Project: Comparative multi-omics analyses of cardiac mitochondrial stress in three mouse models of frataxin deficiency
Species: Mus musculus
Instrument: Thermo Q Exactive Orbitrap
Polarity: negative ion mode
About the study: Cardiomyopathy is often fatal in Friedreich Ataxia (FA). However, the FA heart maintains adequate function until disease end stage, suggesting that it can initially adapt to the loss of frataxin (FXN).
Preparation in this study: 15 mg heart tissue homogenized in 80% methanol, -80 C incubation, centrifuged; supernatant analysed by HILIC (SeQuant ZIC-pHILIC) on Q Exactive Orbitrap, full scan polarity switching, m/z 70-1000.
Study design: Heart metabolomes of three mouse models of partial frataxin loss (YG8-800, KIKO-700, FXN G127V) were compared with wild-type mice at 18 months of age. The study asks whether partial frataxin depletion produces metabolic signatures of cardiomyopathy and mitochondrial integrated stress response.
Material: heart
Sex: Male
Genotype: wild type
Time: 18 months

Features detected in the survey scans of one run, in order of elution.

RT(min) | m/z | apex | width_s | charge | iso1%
14.66 | 178.950 | 1.8e4 | 16 | - | -
14.66 | 172.025 | 1.4e4 | 12 | - | -
14.68 | 270.925 | 3.8e4 | 13 | - | -
14.68 | 252.915 | 3.2e4 | 20 | - | -
14.68 | 114.030 | 2.1e4 | 42 | - | -
14.68 | 260.873 | 1.4e4 | 14 | - | -
14.70 | 254.982 | 8.7e4 | 20 | - | -
14.70 | 150.042 | 2.2e4 | 25 | - | -
14.70 | 272.914 | 1.9e4 | 17 | - | -
14.70 | 154.919 | 1.7e4 | 16 | - | -
14.70 | 181.938 | 1.7e4 | 9 | - | -
14.72 | 230.997 | 5.9e4 | 13 | - | -
14.72 | 314.896 | 2.8e4 | 28 | - | -
14.75 | 159.114 | 7.9e4 | 20 | - | -
14.75 | 128.040 | 3.8e4 | 21 | - | -
14.75 | 195.906 | 2.7e4 | 12 | - | -
14.75 | 272.883 | 2.2e4 | 11 | - | -
14.75 | 170.997 | 2.1e4 | 7 | - | -
14.75 | 336.878 | 1.9e4 | 8 | - | -
14.75 | 171.041 | 1.5e4 | 32 | - | -
14.77 | 546.075 | 1.7e4 | 16 | - | -
14.79 | 194.946 | 9.4e4 | 70 | - | -
14.79 | 135.020 | 2.7e4 | 222 | - | -
14.79 | 325.071 | 2.5e4 | 8 | - | -
14.79 | 128.040 | 2.1e4 | 19 | - | -
14.81 | 216.928 | 7.2e4 | 88 | - | -
14.81 | 314.905 | 2.1e4 | 68 | - | -
14.81 | 158.950 | 1.5e4 | 47 | - | -
14.81 | 143.991 | 1.5e4 | 12 | - | -
14.83 | 191.010 | 3.0e4 | 8 | - | -
14.86 | 174.947 | 2.3e4 | 100 | - | -
14.86 | 193.035 | 1.4e4 | 23 | - | -
14.88 | 336.887 | 1.5e4 | 12 | - | -
14.90 | 149.988 | 2.0e4 | 207 | - | -
14.90 | 119.030 | 2.0e4 | 285 | - | -
14.90 | 203.046 | 1.3e4 | 13 | - | -
14.92 | 112.987 | 3.1e4 | 16 | - | -
14.92 | 298.931 | 2.6e4 | 53 | - | -
14.92 | 173.118 | 2.0e4 | 235 | - | -
14.95 | 482.961 | 2.9e4 | 23 | - | -
14.95 | 260.963 | 1.5e4 | 44 | - | -
14.97 | 191.010 | 7.3e4 | 9 | - | -
14.97 | 191.090 | 1.9e4 | 25 | - | -
14.97 | 199.134 | 1.5e4 | 41 | - | -
14.97 | 332.948 | 1.5e4 | 11 | - | -
14.97 | 186.041 | 1.4e4 | 36 | - | -
14.99 | 273.010 | 8.9e4 | 17 | - | -
14.99 | 332.960 | 3.5e4 | 21 | - | -
14.99 | 164.957 | 1.8e4 | 21 | - | -
14.99 | 163.999 | 1.5e4 | 25 | - | -
14.99 | 113.027 | 1.4e4 | 25 | - | -
15.01 | 213.002 | 6.7e4 | 19 | - | -
15.01 | 310.978 | 5.7e4 | 20 | - | -
15.01 | 217.016 | 4.5e4 | 19 | - | -
15.01 | 288.988 | 3.3e4 | 19 | - | -
15.01 | 273.022 | 2.4e4 | 23 | - | -
15.03 | 168.030 | 5.0e4 | 351 | - | -
15.03 | 208.061 | 2.8e4 | 325 | - | -
15.03 | 372.970 | 2.4e4 | 19 | - | -
15.03 | 168.999 | 2.4e4 | 20 | - | -
15.03 | 312.955 | 2.2e4 | 15 | - | -
15.03 | 232.988 | 1.9e4 | 20 | - | -
15.03 | 144.981 | 1.8e4 | 180 | - | -
15.03 | 119.025 | 1.7e4 | 16 | - | -
15.03 | 405.028 | 1.7e4 | 8 | - | -
15.06 | 304.188 | 7.8e4 | 23 | - | -
15.06 | 293.997 | 4.0e4 | 24 | - | -
15.06 | 183.041 | 1.6e4 | 23 | - | -
15.08 | 310.966 | 2.9e4 | 21 | - | -
15.08 | 139.023 | 2.4e4 | 115 | - | -
15.08 | 185.057 | 1.6e4 | 65 | - | -
15.10 | 191.029 | 7.4e4 | 23 | - | -
15.10 | 112.012 | 3.4e4 | 33 | - | -
15.10 | 295.004 | 3.1e4 | 24 | - | -
15.10 | 150.001 | 2.9e4 | 39 | - | -
15.10 | 166.062 | 1.8e4 | 15 | - | -
15.12 | 191.013 | 5.2e4 | 15 | - | -
15.12 | 230.151 | 3.4e4 | 23 | - | -
15.12 | 119.031 | 1.5e4 | 23 | - | -
15.12 | 122.061 | 1.4e4 | 11 | - | -
15.17 | 153.019 | 1.4e5 | 417 | - | -
15.17 | 156.001 | 1.5e4 | 31 | - | -
15.17 | 117.015 | 1.4e4 | 48 | - | -
15.19 | 175.025 | 3.1e4 | 23 | - | -
15.19 | 304.061 | 3.0e4 | 19 | - | -
15.19 | 360.970 | 2.3e4 | 65 | - | -
15.19 | 119.025 | 1.7e4 | 15 | - | -
15.19 | 199.097 | 1.4e4 | 29 | - | -
15.21 | 202.987 | 3.9e4 | 213 | - | -
15.21 | 114.030 | 2.1e4 | 37 | - | -
15.21 | 250.145 | 1.6e4 | 53 | - | -
15.23 | 276.941 | 2.1e4 | 47 | - | -
15.23 | 128.040 | 1.7e4 | 16 | - | -
15.23 | 174.019 | 1.6e4 | 40 | - | -
15.23 | 106.023 | 1.5e4 | 23 | - | -
15.25 | 484.048 | 2.8e4 | 13 | - | -
15.25 | 231.031 | 2.1e4 | 13 | - | -
15.25 | 146.013 | 1.6e4 | 44 | - | -
15.25 | 136.015 | 1.4e4 | 19 | - | -
15.28 | 422.087 | 6.2e4 | 15 | - | -
